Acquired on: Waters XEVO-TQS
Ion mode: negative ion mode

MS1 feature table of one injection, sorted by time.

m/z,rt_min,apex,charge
223.749,1.86,4.9e6,-
164.850,1.86,4.3e6,-
160.304,1.86,4.3e6,-
161.136,1.86,4.2e6,-
184.952,1.86,4.0e6,-
164.914,1.86,3.1e6,-
184.888,1.86,3.1e6,-
182.840,1.91,1.0e7,-
160.880,1.91,9.1e6,-
183.032,1.91,8.8e6,-
160.560,1.91,8.4e6,-
182.968,1.91,8.3e6,-
160.624,1.91,8.2e6,-
182.712,1.91,7.9e6,-
182.904,1.91,7.9e6,-
182.584,1.91,7.2e6,-
182.648,1.91,6.6e6,-
182.776,1.91,6.5e6,-
183.096,1.91,6.5e6,-
160.368,1.91,6.0e6,-
155.887,1.91,5.4e6,-
182.520,1.91,4.9e6,-
155.630,1.91,4.8e6,-
162.353,1.91,4.7e6,-
183.160,1.91,4.7e6,-
182.391,1.91,4.6e6,-
182.456,1.91,4.4e6,-
155.694,1.91,4.1e6,-
256.398,1.91,4.0e6,-
325.729,1.91,3.4e6,-
224.005,1.91,3.3e6,-
156.079,1.91,3.0e6,-
257.679,1.95,5.9e6,-
223.813,1.95,5.4e6,-
132.454,1.95,4.7e6,-
257.999,1.95,4.6e6,-
257.935,1.95,4.6e6,-
257.551,1.95,4.0e6,-
183.224,1.95,3.9e6,-
164.465,1.95,3.7e6,-
214.850,1.95,3.7e6,-
257.295,1.95,3.2e6,-
222.020,1.95,2.3e6,-
221.764,2.00,4.9e6,-
257.807,2.00,4.0e6,-
156.015,2.00,3.5e6,-
221.828,2.00,3.1e6,-
326.305,2.04,3.9e6,-
164.593,2.04,2.7e6,-
325.921,2.04,2.6e6,-
132.326,2.04,2.4e6,-
133.094,2.08,6.4e6,-
312.158,2.08,3.3e6,-
402.227,2.08,2.5e6,-
93.016,2.08,2.1e6,-
164.529,2.08,2.1e6,-
340.133,2.13,2.4e6,-
429.945,2.13,2.0e6,-
92.503,2.13,2.0e6,-
95.000,2.13,1.9e6,-
402.035,2.17,3.2e6,-
208.000,2.17,2.6e6,-
430.393,2.17,1.9e6,-
430.329,2.17,1.3e6,-
430.265,2.22,2.1e6,-
401.843,2.26,3.3e6,-
401.779,2.26,2.3e6,-
404.276,2.26,2.1e6,-
401.715,2.26,2.0e6,-
402.419,2.26,1.9e6,-
198.717,2.26,1.8e6,-
403.764,2.30,2.3e6,-
404.020,2.35,1.8e6,-
134.439,2.43,9.7e6,-
132.966,2.43,9.1e6,-
132.838,2.43,7.9e6,-
155.758,2.43,7.2e6,-
135.143,2.43,7.2e6,-
134.375,2.43,6.9e6,-
163.057,2.43,6.4e6,-
137.064,2.43,5.1e6,-
160.496,2.43,4.9e6,-
161.072,2.43,4.6e6,-
156.015,2.43,4.4e6,-
155.823,2.43,4.2e6,-
124.131,2.48,1.0e7,-
198.141,2.48,9.9e6,-
199.933,2.48,9.2e6,-
199.613,2.48,8.9e6,-
211.073,2.48,8.0e6,-
199.421,2.48,7.8e6,-
196.156,2.48,7.0e6,-
212.225,2.48,6.6e6,-
284.246,2.48,6.2e6,-
195.196,2.48,4.9e6,-
198.205,2.48,4.7e6,-
161.008,2.48,4.2e6,-
164.593,2.48,3.3e6,-
199.485,2.52,9.9e6,-
200.061,2.52,9.7e6,-
